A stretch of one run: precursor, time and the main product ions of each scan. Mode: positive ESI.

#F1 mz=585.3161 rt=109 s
(368.1751,13)
(385.2002,12)
(386.2018,6)
(425.1974,7)
(439.2122,7)
(467.2045,17)
(567.3109,5)
(568.2965,8)
(585.3161,100)

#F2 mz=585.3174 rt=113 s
(368.1749,11)
(385.2016,14)
(425.1945,6)
(439.2095,7)
(467.2056,16)
(568.2902,8)
(585.3171,100)

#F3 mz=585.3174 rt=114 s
(368.1742,11)
(385.2010,20)
(386.2015,8)
(425.1937,9)
(467.2067,17)
(468.2746,6)
(550.2870,6)
(568.2963,5)
(585.3172,100)

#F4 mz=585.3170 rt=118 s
(368.1757,7)
(385.2020,16)
(425.1951,7)
(439.2122,9)
(467.2037,8)
(567.3073,5)
(568.2861,8)
(585.3168,100)

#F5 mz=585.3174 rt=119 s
(368.1767,7)
(385.2037,16)
(425.1952,13)
(439.2139,5)
(467.2052,22)
(568.2980,7)
(585.3161,100)

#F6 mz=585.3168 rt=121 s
(368.1746,7)
(385.2033,17)
(425.1967,7)
(439.2144,8)
(467.2067,16)
(567.3094,5)
(568.2938,10)
(585.3182,100)

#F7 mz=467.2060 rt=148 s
(241.1137,6)
(282.1021,5)
(285.1015,5)
(324.1146,11)
(449.1955,20)
(450.1980,6)
(467.2069,100)

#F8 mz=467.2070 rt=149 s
(241.1132,6)
(285.1045,5)
(324.1123,10)
(449.1958,24)
(450.1966,16)
(467.2071,100)

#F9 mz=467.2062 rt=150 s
(241.1123,8)
(285.1031,3)
(324.1130,4)
(449.1951,22)
(450.1968,7)
(467.2061,100)

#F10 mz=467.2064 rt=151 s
(224.0862,3)
(241.1120,9)
(282.1050,3)
(285.1031,4)
(324.1138,7)
(410.1825,4)
(449.1944,24)
(450.1986,4)
(467.2067,100)

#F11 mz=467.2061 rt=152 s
(184.0938,4)
(239.0966,5)
(241.1138,5)
(324.1133,9)
(410.1895,5)
(449.1958,29)
(450.1940,8)
(467.2066,100)

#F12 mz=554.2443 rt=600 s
(484.2472,5)
(500.2128,5)
(502.2600,5)
(518.2260,6)
(536.2340,16)
(537.2401,10)
(554.2447,100)

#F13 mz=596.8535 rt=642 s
(301.1412,5)
(335.1255,5)
(572.8405,4)
(593.8456,4)
(594.3472,3)
(594.8516,3)
(596.8541,100)

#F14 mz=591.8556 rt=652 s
(573.3364,3)
(575.8427,36)
(576.3441,17)
(576.8466,8)
(577.3431,2)
(589.3477,2)
(591.8557,100)

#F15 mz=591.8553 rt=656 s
(167.1178,3)
(546.8423,3)
(573.3391,4)
(575.8438,35)
(576.3461,17)
(576.8467,4)
(591.8559,100)

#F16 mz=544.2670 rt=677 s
(200.9535,5)
(544.2662,100)

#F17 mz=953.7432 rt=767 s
(200.9535,7)
(226.9540,10)
(529.4221,6)
(953.7435,100)

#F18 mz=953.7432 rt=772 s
(226.9518,3)
(297.2983,4)
(445.3365,3)
(953.7439,100)

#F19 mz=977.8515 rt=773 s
(158.9644,5)
(200.9519,6)
(226.9499,8)
(977.8524,100)

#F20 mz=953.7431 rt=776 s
(193.0581,2)
(200.9526,3)
(226.9516,3)
(297.2949,3)
(311.3143,3)
(530.4308,2)
(953.7435,100)

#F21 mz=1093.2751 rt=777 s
(207.0323,7)
(221.0853,9)
(237.0797,27)
(238.0794,10)
(239.0761,9)
(267.0000,10)
(281.0509,27)
(282.0518,15)
(341.0172,24)
(342.0167,14)
(343.0160,12)
(355.0690,59)
(356.0693,35)
(357.0675,33)
(358.0680,15)
(371.0994,14)
(372.1026,7)
(429.0880,15)
(430.0878,13)
(431.0860,9)
(1091.2761,100)
(1093.2772,98)

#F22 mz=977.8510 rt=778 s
(200.9534,4)
(226.9527,4)
(907.3467,4)
(938.8585,3)
(977.8527,100)

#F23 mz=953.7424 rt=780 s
(158.9667,2)
(179.0009,3)
(200.9520,3)
(226.9527,3)
(237.0795,4)
(297.2979,3)
(298.3008,2)
(445.3315,4)
(530.4338,2)
(950.8273,3)
(953.7451,100)

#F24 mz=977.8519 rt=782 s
(158.9647,3)
(200.9542,4)
(226.9518,8)
(937.8636,3)
(938.8665,5)
(939.8629,3)
(975.8204,3)
(977.8532,100)

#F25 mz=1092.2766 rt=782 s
(147.0675,10)
(221.0842,16)
(226.9513,10)
(237.0802,54)
(238.0801,19)
(266.9987,22)
(281.0504,42)
(282.0508,16)
(341.0169,49)
(342.0172,19)
(343.0154,15)
(355.0699,100)
(356.0698,42)
(357.0672,38)
(358.0697,10)
(359.0282,9)
(371.1001,28)
(372.1022,12)
(429.0873,25)
(430.0892,13)
(431.0875,13)
(1092.2775,94)

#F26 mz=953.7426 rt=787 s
(158.9651,2)
(200.9523,3)
(226.9507,3)
(237.0789,4)
(239.0751,2)
(297.2968,4)
(311.3126,3)
(315.3089,2)
(329.3227,2)
(336.9272,2)
(381.3911,2)
(529.4235,2)
(530.4294,2)
(953.7440,100)

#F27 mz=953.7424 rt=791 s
(193.0521,1)
(200.9541,2)
(226.9518,3)
(237.0805,2)
(297.2978,3)
(298.2971,1)
(311.3118,2)
(432.2833,1)
(529.4250,2)
(530.4320,1)
(953.7433,100)

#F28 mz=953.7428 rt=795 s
(200.9523,2)
(226.9500,5)
(237.0790,2)
(239.0789,1)
(277.1501,1)
(297.2976,3)
(311.3101,2)
(315.3062,1)
(445.3336,3)
(529.4262,2)
(530.4323,3)
(953.7431,100)

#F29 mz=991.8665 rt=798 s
(158.9668,6)
(200.9533,7)
(226.9524,17)
(266.9996,7)
(281.0496,8)
(341.0155,6)
(355.0703,20)
(356.0712,6)
(371.1010,7)
(413.2190,4)
(429.0873,6)
(439.2129,5)
(991.8672,100)

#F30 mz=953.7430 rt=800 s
(158.9654,1)
(179.0013,1)
(193.0537,1)
(200.9535,3)
(226.9536,1)
(237.0802,2)
(238.0814,1)
(277.1449,1)
(297.2980,3)
(329.2411,1)
(439.2163,1)
(529.4316,1)
(530.4305,1)
(531.4236,1)
(549.1959,1)
(949.8143,1)
(953.7440,100)

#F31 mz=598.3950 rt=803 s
(190.9435,4)
(200.9520,3)
(216.9417,3)
(226.9525,6)
(326.9153,8)
(329.2451,2)
(352.9150,4)
(394.9058,2)
(532.3584,2)
(598.3947,100)

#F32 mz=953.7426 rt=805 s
(158.9659,1)
(179.0024,1)
(200.9534,1)
(226.9520,2)
(237.0806,2)
(238.0820,1)
(297.2989,2)
(445.3344,1)
(529.4285,2)
(530.4302,1)
(949.8214,1)
(950.8207,1)
(953.7433,100)

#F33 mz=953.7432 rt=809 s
(158.9644,1)
(193.0139,1)
(193.0544,2)
(200.9523,2)
(226.9537,2)
(237.0789,4)
(239.0784,1)
(263.0983,2)
(277.1449,1)
(297.2967,2)
(298.2980,1)
(315.3071,2)
(432.2871,1)
(445.3330,1)
(519.3199,1)
(529.4271,1)
(530.4312,2)
(531.4271,2)
(953.7440,100)

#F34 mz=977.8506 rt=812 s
(158.9660,2)
(200.9540,3)
(226.9508,4)
(937.8602,2)
(938.8688,4)
(939.8654,3)
(977.8539,100)

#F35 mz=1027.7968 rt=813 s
(158.9656,4)
(200.9522,11)
(226.9517,7)
(237.0812,7)
(615.5009,4)
(1025.8021,52)
(1027.7994,100)

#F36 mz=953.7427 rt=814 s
(158.9654,1)
(179.0004,1)
(194.0537,1)
(200.9525,2)
(226.9532,3)
(237.0793,6)
(238.0797,2)
(297.2972,2)
(311.3123,1)
(445.3362,1)
(446.3364,1)
(529.4297,1)
(530.4324,2)
(547.4386,1)
(697.6121,1)
(916.7729,1)
(950.8175,1)
(951.7180,1)
(953.7434,100)

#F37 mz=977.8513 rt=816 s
(179.0035,2)
(200.9539,4)
(226.9521,3)
(937.8560,3)
(938.8661,3)
(939.8583,3)
(940.8546,2)
(977.8519,100)

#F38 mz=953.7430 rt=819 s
(193.0539,2)
(200.9523,2)
(207.0701,2)
(226.9514,3)
(237.0798,33)
(238.0812,7)
(239.0782,5)
(297.2968,2)
(311.0979,2)
(311.3116,2)
(529.4277,2)
(953.7443,100)

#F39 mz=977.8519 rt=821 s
(158.9654,2)
(179.0033,1)
(200.9527,4)
(226.9519,4)
(937.8649,1)
(938.8739,2)
(977.8534,100)

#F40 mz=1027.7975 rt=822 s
(158.9670,5)
(200.9536,4)
(226.9516,12)
(237.0777,5)
(249.0797,5)
(1021.8574,5)
(1025.8004,53)
(1027.8008,100)

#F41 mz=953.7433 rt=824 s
(163.0626,2)
(200.9539,2)
(207.0687,2)
(226.9512,3)
(237.0801,39)
(238.0813,6)
(239.0774,6)
(297.2964,3)
(311.0974,2)
(341.0188,2)
(530.4362,2)
(953.7438,100)

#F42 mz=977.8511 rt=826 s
(158.9644,2)
(179.0007,2)
(200.9532,4)
(226.9500,2)
(572.8680,3)
(937.8595,3)
(938.8596,4)
(939.8641,4)
(940.8574,2)
(977.8530,100)

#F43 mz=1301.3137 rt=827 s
(207.0331,7)
(221.0851,12)
(266.9994,15)
(281.0512,34)
(282.0519,10)
(341.0173,41)
(342.0183,13)
(343.0157,15)
(355.0694,100)
(356.0700,34)
(357.0674,36)
(358.0675,11)
(371.1007,35)
(372.1008,20)
(373.0983,12)
(429.0887,39)
(430.0900,19)
(431.0860,17)
(432.0883,8)
(445.1204,10)
(1299.3173,41)
(1301.3187,50)

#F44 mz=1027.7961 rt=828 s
(200.9526,7)
(226.9533,9)
(237.0804,10)
(1024.8662,5)
(1025.8041,55)
(1027.7999,100)

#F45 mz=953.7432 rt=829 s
(158.9650,2)
(179.0029,1)
(193.0545,2)
(200.9516,2)
(226.9528,2)
(237.0793,10)
(238.0795,3)
(297.2964,1)
(298.2974,2)
(311.3134,2)
(529.4213,1)
(530.4281,1)
(949.8252,1)
(951.7273,1)
(953.7437,100)

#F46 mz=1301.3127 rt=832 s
(207.0322,12)
(221.0848,11)
(266.9992,13)
(281.0515,44)
(282.0516,13)
(283.0491,11)
(341.0178,31)
(342.0183,15)
(343.0150,16)
(355.0698,100)
(356.0708,48)
(357.0678,29)
(358.0671,10)
(371.1011,27)
(372.1011,16)
(373.0988,12)
(429.0876,40)
(430.0889,20)
(431.0863,17)
(445.1200,12)
(1299.3181,40)
(1301.3177,62)

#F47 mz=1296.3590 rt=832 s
(221.0847,16)
(223.0645,7)
(266.9995,13)
(281.0507,35)
(282.0518,12)
(297.0825,6)
(341.0173,33)
(342.0178,11)
(343.0158,7)
(355.0697,100)
(356.0703,33)
(357.0677,20)
(358.0680,7)
(371.1006,37)
(372.1015,13)
(373.0983,9)
(415.0364,9)
(429.0880,41)
(430.0885,20)
(431.0866,13)
(445.1187,12)
(503.1068,6)

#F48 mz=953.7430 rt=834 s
(158.9667,2)
(178.9999,1)
(200.9524,2)
(226.9504,2)
(237.0798,4)
(238.0779,1)
(277.1466,2)
(297.3000,2)
(311.3106,1)
(315.3108,1)
(529.4326,2)
(530.4290,1)
(697.6061,1)
(951.7304,1)
(953.7436,100)

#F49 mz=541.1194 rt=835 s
(147.0674,8)
(148.0692,2)
(149.0649,2)
(200.9533,4)
(207.0342,2)
(221.0853,3)
(223.0633,2)
(281.0511,17)
(282.0515,14)
(283.0488,13)
(284.0505,3)
(299.0614,2)
(300.0625,2)
(301.0592,2)
(326.9653,5)
(327.9651,5)
(328.9637,4)
(341.0164,2)
(343.0147,2)
(416.0355,2)
(417.0340,2)
(541.1198,100)

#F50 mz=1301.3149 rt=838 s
(221.0856,12)
(266.9983,26)
(281.0513,45)
(282.0527,21)
(283.0490,14)
(341.0171,42)
(342.0174,23)
(343.0173,21)
(355.0699,100)
(356.0700,76)
(357.0667,51)
(359.0283,13)
(371.1003,35)
(372.1013,18)
(373.0991,16)
(429.0880,48)
(430.0895,33)
(431.0858,24)
(445.1181,14)
(446.1179,11)
(1299.3187,56)
(1301.3158,68)

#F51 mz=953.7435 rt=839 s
(179.0030,1)
(193.0546,2)
(200.9531,1)
(226.9506,2)
(237.0797,2)
(297.2965,3)
(298.3001,1)
(311.3116,2)
(312.3158,1)
(329.3220,1)
(431.2800,1)
(529.4272,2)
(697.6146,1)
(949.8217,1)
(953.7446,100)

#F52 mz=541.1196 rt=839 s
(147.0677,8)
(149.0650,3)
(190.9431,4)
(200.9530,12)
(207.0320,5)
(216.9431,2)
(224.0646,2)
(281.0518,20)
(282.0511,15)
(283.0489,15)
(284.0503,5)
(285.0462,4)
(301.0553,3)
(326.9637,5)
(327.9653,4)
(328.9624,5)
(341.0172,4)
(343.0159,4)
(415.0363,3)
(416.0373,3)
(417.0389,3)
(541.1197,100)

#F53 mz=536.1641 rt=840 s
(147.0679,24)
(148.0663,4)
(200.9531,7)
(207.0322,7)
(221.0845,13)
(223.0643,7)
(265.0216,5)
(266.0184,4)
(281.0512,100)
(282.0522,30)
(283.0494,20)
(299.0619,12)
(326.9654,26)
(327.9669,8)
(328.9634,4)
(341.0174,16)
(342.0185,5)
(415.0345,11)
(416.0373,6)
(417.0359,4)

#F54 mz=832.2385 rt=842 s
(147.0676,14)
(207.0329,16)
(221.0852,45)
(222.0858,9)
(266.9991,16)
(281.0513,61)
(282.0516,18)
(283.0483,7)
(295.1027,5)
(299.0618,6)
(326.9654,5)
(341.0180,24)
(342.0179,8)
(343.0156,4)
(355.0698,100)
(356.0705,27)
(357.0682,14)
(400.9831,8)
(415.0357,18)
(416.0378,8)
(429.0876,7)

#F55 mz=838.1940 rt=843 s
(147.0678,6)
(207.0330,7)
(208.0339,3)
(209.0307,3)
(221.0853,23)
(222.0860,10)
(223.0829,6)
(266.9987,9)
(281.0514,26)
(282.0522,13)
(283.0488,12)
(341.0175,11)
(342.0180,7)
(343.0163,7)
(355.0698,37)
(356.0697,24)
(357.0681,22)
(358.0674,8)
(415.0366,6)
(416.0371,4)
(417.0341,5)
(838.1959,100)

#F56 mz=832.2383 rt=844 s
(147.0679,13)
(207.0332,14)
(208.0328,4)
(221.0852,50)
(222.0856,9)
(223.0828,4)
(266.9991,15)
(281.0512,62)
(282.0516,14)
(283.0496,7)
(299.0614,6)
(326.9655,6)
(341.0173,25)
(342.0173,6)
(355.0694,100)
(356.0701,31)
(357.0674,17)
(400.9835,8)
(415.0358,16)
(416.0361,7)
(429.0878,8)

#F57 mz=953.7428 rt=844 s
(158.9659,1)
(179.0023,2)
(193.0548,2)
(200.9537,2)
(226.9520,2)
(237.0800,3)
(263.0939,1)
(297.2985,3)
(311.3141,1)
(381.3889,1)
(431.2834,1)
(432.2838,1)
(446.3370,1)
(529.4280,2)
(530.4264,1)
(531.4294,1)
(697.6203,1)
(953.7440,100)

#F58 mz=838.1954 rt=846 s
(147.0677,7)
(207.0331,8)
(221.0852,22)
(222.0860,8)
(223.0844,6)
(266.9997,5)
(268.9962,3)
(281.0513,28)
(282.0519,14)
(283.0491,11)
(299.0617,4)
(341.0181,10)
(342.0181,8)
(343.0155,8)
(355.0694,39)
(356.0700,27)
(357.0675,27)
(358.0678,8)
(415.0359,4)
(416.0380,6)
(417.0336,4)
(838.1957,100)

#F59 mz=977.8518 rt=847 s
(158.9671,1)
(200.9524,2)
(226.9516,4)
(266.9986,2)
(281.0516,2)
(355.0704,2)
(504.8809,1)
(937.8602,2)
(938.8641,3)
(977.8530,100)

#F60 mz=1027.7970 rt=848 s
(158.9656,7)
(200.9550,12)
(226.9525,13)
(237.0779,5)
(1022.8655,6)
(1023.8615,5)
(1025.8019,55)
(1027.7990,100)

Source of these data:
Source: Streptomyces
Instrument: Bruker maXis ESI Quadrupole TOF
Sample: medium: YPM agar; material: agar culture extract; extract: methanol, solid phase extraction
Repository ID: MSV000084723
